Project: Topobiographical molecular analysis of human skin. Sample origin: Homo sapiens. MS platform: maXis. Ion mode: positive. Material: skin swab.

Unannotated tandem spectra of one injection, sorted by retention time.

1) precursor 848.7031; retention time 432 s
131.0703 203
133.0853 339
161.1138 181
177.1112 352
233.1606 122
241.2551 217
328.2071 127
365.1323 113
397.2409 249
417.3486 140
529.3441 117
635.3773 163
663.0412 149
808.0078 190
831.6061 999
831.7141 117
832.6046 723
833.6042 276

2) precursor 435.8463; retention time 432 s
241.1243 96
308.1428 114
317.6986 93
318.1968 108
329.1896 260
340.2108 87
365.1399 138
375.2036 114
417.3473 108
424.8190 203
425.3147 431
425.8199 236
426.3287 84
427.1420 90
427.2966 999
427.8004 176
433.3312 165
433.8339 153

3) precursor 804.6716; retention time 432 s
134.0938 185
159.1452 185
177.1121 253
182.1530 171
221.0570 171
285.2791 226
293.1732 253
311.1024 191
329.1989 219
353.2263 301
548.4047 171
549.3936 239
551.5955 171
591.3563 308
787.5763 999
788.5923 458
789.5852 260
790.5842 233

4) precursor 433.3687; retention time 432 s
199.0276 90
221.1447 100
243.1416 84
254.1394 104
305.1273 84
305.1516 84
308.1514 90
318.2021 147
329.1854 227
354.1504 140
393.2103 84
416.3000 97
424.8212 271
425.3170 194
426.3123 104
427.2961 999
427.7987 378
431.3149 90

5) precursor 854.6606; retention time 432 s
98.0615 508
117.0706 389
117.0921 389
153.0936 457
257.1405 389
294.1791 372
309.1905 372
313.2066 389
365.1296 677
381.1060 440
399.2102 440
400.1046 389
403.1250 389
509.3487 423
797.1479 406
850.6379 999
851.6526 643
852.6454 643

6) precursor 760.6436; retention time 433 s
97.1010 98
117.0917 135
129.0755 102
133.0862 222
161.1204 131
221.1384 197
265.1635 142
283.2635 106
285.2823 288
309.1891 175
329.3077 212
353.2155 193
475.8196 98
547.3334 109
743.5500 999
744.5489 696
745.5529 212
757.5623 117

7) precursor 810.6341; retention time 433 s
89.0614 426
105.0679 370
157.1000 389
165.0586 407
202.8722 407
221.0768 463
309.2080 389
337.0960 426
373.9589 407
381.7351 444
462.1229 500
581.6234 444
666.7070 389
789.5741 389
806.6157 999
807.4487 481
807.6140 796
808.6213 777

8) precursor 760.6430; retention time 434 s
127.1446 67
131.0688 86
133.0871 216
177.1114 77
221.1385 130
265.1651 146
285.2791 259
329.3087 202
353.2165 79
354.2171 82
397.2939 70
449.2981 113
485.2877 72
655.5018 79
700.5326 86
743.5514 999
744.5532 569
745.5621 192

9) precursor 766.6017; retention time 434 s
112.9913 385
147.1183 371
175.1374 342
221.1360 414
254.1395 357
307.2614 385
337.2451 385
365.1411 371
394.2086 357
404.2157 371
412.9329 471
449.2983 685
450.3084 385
745.5587 500
762.5801 999
763.5710 713
764.5482 500
764.5969 556

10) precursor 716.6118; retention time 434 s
117.0890 63
133.0863 188
177.1103 136
265.1627 146
285.2776 136
286.2907 74
329.3058 184
353.2134 70
353.9103 55
388.2308 51
397.2422 64
503.3093 102
504.3077 80
505.4075 61
611.4736 81
699.5240 999
700.5299 440
701.5441 89

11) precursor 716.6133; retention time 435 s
133.0853 323
177.1111 410
221.1399 281
265.1629 232
285.2774 205
309.1902 85
329.3048 175
330.3065 74
353.2119 74
373.3270 76
397.2401 80
503.3068 186
699.5281 999
700.5304 769
701.5365 123
702.5400 91
713.4396 87
714.6064 76

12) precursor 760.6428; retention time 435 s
115.0827 227
169.0548 278
175.0941 237
177.1180 340
199.0726 237
199.1483 299
205.0958 278
245.0957 278
283.1799 257
293.2216 237
309.1850 433
393.4036 268
397.2463 227
450.2957 247
520.1664 257
743.5536 999
744.5390 412
745.5631 288

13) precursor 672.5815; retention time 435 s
113.0589 115
133.0862 275
149.0602 106
163.0755 92
177.1114 106
178.1128 115
285.2789 165
286.2871 100
307.1800 92
309.1905 148
329.3046 163
343.1512 157
365.1348 142
373.3223 124
459.2811 100
655.4989 999
656.5016 381
669.4197 165

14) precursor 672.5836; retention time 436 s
131.0700 77
133.0854 259
177.1126 356
221.1421 183
241.2578 85
265.1678 146
285.2787 244
286.2845 59
309.1880 96
329.3040 180
353.2145 73
373.3304 106
435.3625 57
459.2796 218
567.4418 112
655.4977 999
656.5045 591
657.5083 186

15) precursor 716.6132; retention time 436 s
111.1159 153
117.0906 208
124.0805 298
177.1102 278
178.1162 153
188.1037 201
241.2484 160
244.1503 160
265.1693 208
277.9180 187
281.2526 160
323.8594 194
329.3020 486
488.3224 166
550.4335 160
699.5225 999
700.5301 354
714.4523 278

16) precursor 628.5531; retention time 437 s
117.0911 40
133.0848 173
177.1134 119
221.1388 117
223.1542 38
265.1635 77
283.1782 40
285.2755 133
309.1883 57
329.3069 114
349.2660 34
353.2109 53
415.2527 93
523.4275 59
567.4431 33
611.4714 999
612.4766 290
613.4752 108

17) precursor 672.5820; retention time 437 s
105.0313 145
124.0873 139
133.0850 173
177.1131 218
241.2504 179
265.1571 257
286.2896 162
329.3052 486
349.2762 179
373.3327 218
398.2220 145
459.2771 151
616.8397 145
637.4821 139
655.4990 999
656.5001 731
657.5063 212
658.4980 201

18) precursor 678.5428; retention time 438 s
101.0913 44
163.0773 35
173.1205 44
177.1086 49
200.1402 45
303.2168 35
328.7587 44
337.0299 37
337.1051 596
338.1061 122
340.1031 37
365.1359 999
365.2325 44
366.1371 263
367.1455 65
367.2187 40
368.2215 37
675.4587 40

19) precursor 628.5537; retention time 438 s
133.0866 147
177.1125 252
197.2272 41
221.1369 114
265.1649 81
285.2780 134
286.2811 73
309.1872 74
328.2038 53
329.3073 128
353.2232 42
371.2309 46
415.2513 97
417.3532 46
567.4513 55
611.4743 999
612.4777 339
613.4764 74

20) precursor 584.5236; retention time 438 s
133.0858 174
161.1162 31
177.1125 170
221.1381 38
222.1412 33
239.1373 37
261.1114 37
265.1650 48
283.1724 37
285.2782 180
309.1919 39
327.2075 61
329.3060 94
371.2265 258
479.3962 33
567.4471 999
568.4496 441
569.4559 115

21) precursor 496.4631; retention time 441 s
133.0853 123
141.1649 31
177.1112 156
178.1165 29
221.1378 57
241.2569 42
242.2485 34
283.1764 159
284.1781 47
285.2789 95
286.2783 45
329.3044 72
347.3166 29
391.3450 40
436.3716 33
479.3940 999
480.3956 288
481.4005 62

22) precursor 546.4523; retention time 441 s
121.0691 433
177.1099 377
203.1129 358
221.1506 433
233.0715 641
243.2067 471
260.7110 452
271.1610 452
300.9460 433
302.0163 490
316.9619 377
337.1060 999
338.0923 396
347.2240 396
381.9876 452
398.8964 396
526.4979 415
530.3922 415

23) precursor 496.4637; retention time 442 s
133.0848 148
177.1108 107
221.1370 83
239.1469 26
240.1559 23
241.2505 46
265.1639 26
283.1750 154
284.1776 24
285.2786 93
329.3019 55
330.3047 24
373.3333 22
479.3932 999
480.3964 232
481.4009 71

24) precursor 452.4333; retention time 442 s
133.0856 157
134.0922 40
141.1098 59
177.1090 116
197.2241 61
221.1487 52
239.1481 354
241.2562 40
253.1736 43
285.2812 104
329.3026 52
391.3400 47
396.3655 41
413.3791 52
435.3679 999
436.3708 223
437.3691 46
438.3731 84

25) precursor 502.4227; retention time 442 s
121.1020 959
241.1861 799
285.2750 799
295.2373 959
298.9489 759
337.1063 759
344.1004 879
409.3085 759
422.2169 879
464.0698 919
485.9044 999
497.5043 839
499.1422 759
499.3712 839
499.4265 919
500.1066 759

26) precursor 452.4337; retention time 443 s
133.0860 321
141.1621 23
151.0963 22
177.1115 116
197.2227 35
221.1376 44
239.1482 317
240.1525 40
241.2504 32
285.2780 109
286.2817 33
329.3006 44
391.3405 38
413.3788 27
435.3672 999
436.3680 313
437.3727 52
438.3837 21

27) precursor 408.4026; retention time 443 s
102.9328 37
133.0865 293
141.1651 54
149.0905 39
173.0963 39
177.1122 177
178.1235 48
195.1238 386
196.1243 65
257.2523 36
285.2732 88
286.2600 37
303.2859 40
329.3039 45
331.2582 40
391.3407 999
392.3466 231
393.3437 84

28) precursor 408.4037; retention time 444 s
105.0455 42
133.0843 132
137.1333 39
147.1208 40
151.0965 69
177.1115 78
178.1899 39
195.1228 376
196.1241 67
197.2294 39
231.2126 39
279.1593 40
284.2954 39
285.2774 66
337.1942 42
391.3414 999
392.3487 263
405.2720 46

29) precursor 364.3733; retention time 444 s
89.0577 78
107.0418 82
108.0729 82
133.0851 288
141.1642 179
150.9413 93
151.0967 622
152.1002 113
165.0779 140
197.2266 97
223.2047 86
241.2529 128
243.0997 237
275.2727 78
285.2794 210
303.2911 93
347.3176 999
348.3163 249

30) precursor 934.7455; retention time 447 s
111.0762 213
121.0998 194
133.0889 222
168.0817 213
229.1101 231
258.1332 213
283.2605 999
284.1010 194
284.2712 527
338.1099 185
345.1999 185
365.1257 287
371.1269 194
575.2731 194
578.3532 194
650.3443 203
748.8767 194
919.6326 194
